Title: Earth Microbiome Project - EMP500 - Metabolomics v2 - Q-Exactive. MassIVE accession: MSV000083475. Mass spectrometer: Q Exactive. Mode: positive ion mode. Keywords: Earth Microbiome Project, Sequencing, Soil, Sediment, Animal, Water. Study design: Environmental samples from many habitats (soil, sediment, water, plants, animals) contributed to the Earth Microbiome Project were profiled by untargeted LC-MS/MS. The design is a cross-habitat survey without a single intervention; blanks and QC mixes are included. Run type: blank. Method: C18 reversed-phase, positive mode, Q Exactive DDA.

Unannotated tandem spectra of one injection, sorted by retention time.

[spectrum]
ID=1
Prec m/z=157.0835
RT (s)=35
peak_mz, rel. int.
115.9640, 100
133.9747, 42
157.0835, 42
74.9377, 34
92.9477, 17
56.9652, 11
108.0854, 6
99.0255, 6
122.1249, 5

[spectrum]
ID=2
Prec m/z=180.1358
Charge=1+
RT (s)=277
peak_mz, rel. int.
56.9652, 100
116.0018, 37
97.9913, 26
134.0123, 16
113.9637, 10
131.9743, 5
66.9677, 3

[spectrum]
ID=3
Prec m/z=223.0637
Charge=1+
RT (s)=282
peak_mz, rel. int.
223.0644, 100
199.9966, 34
176.9802, 25
154.1267, 17
130.8539, 16
91.0570, 16
154.0911, 16
69.9000, 15
59.9391, 14
102.1183, 14

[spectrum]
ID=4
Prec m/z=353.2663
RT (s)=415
peak_mz, rel. int.
353.2661, 100
90.9767, 16
80.9479, 12
158.9640, 6
100.8959, 5
113.0926, 5
206.2076, 5

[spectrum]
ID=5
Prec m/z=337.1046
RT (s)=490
peak_mz, rel. int.
64.9778, 100
337.1052, 47
200.9516, 12
156.8826, 5
80.9784, 4

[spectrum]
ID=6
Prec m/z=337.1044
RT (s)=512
peak_mz, rel. int.
64.9778, 100
337.1046, 46
200.9523, 14
88.9729, 4
151.9228, 4
69.9391, 4
52.9456, 3

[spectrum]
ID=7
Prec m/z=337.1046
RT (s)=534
peak_mz, rel. int.
64.9777, 100
337.1041, 47
200.9525, 13
90.9768, 4
223.2564, 3

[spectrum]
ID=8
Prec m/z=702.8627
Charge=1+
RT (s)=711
peak_mz, rel. int.
226.9513, 100
158.9639, 60
90.9766, 48
362.9265, 13
294.9395, 4

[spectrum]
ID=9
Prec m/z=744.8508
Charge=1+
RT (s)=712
peak_mz, rel. int.
200.9520, 100
64.9777, 54
336.9267, 22
158.9647, 7
404.9136, 6
90.9762, 4
484.2619, 3
627.0902, 3

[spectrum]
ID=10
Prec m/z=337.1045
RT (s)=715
peak_mz, rel. int.
64.9777, 100
337.1046, 16
200.9522, 16

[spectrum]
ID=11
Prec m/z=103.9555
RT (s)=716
peak_mz, rel. int.
62.9294, 100
97.0075, 38
78.9970, 5
60.0811, 4
58.0655, 3

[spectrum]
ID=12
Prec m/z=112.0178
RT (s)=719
peak_mz, rel. int.
70.9420, 100
89.0019, 81
88.9523, 67
98.0071, 34
106.9628, 18
88.0042, 5

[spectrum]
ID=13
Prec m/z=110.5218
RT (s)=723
peak_mz, rel. int.
87.0041, 100
77.9989, 20
88.0042, 16
97.0095, 6
96.0092, 6
90.9476, 5
72.9373, 4

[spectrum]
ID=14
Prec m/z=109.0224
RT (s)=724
peak_mz, rel. int.
67.9352, 100
86.0064, 36
85.9455, 5
77.0012, 5
68.9430, 4
103.9559, 4
95.0116, 3

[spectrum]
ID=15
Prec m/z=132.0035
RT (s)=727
peak_mz, rel. int.
72.9374, 100
90.9476, 72
113.9636, 63
88.0042, 40
122.0191, 28
97.0095, 24
108.9582, 19
89.0019, 18
99.0032, 14
62.9294, 10
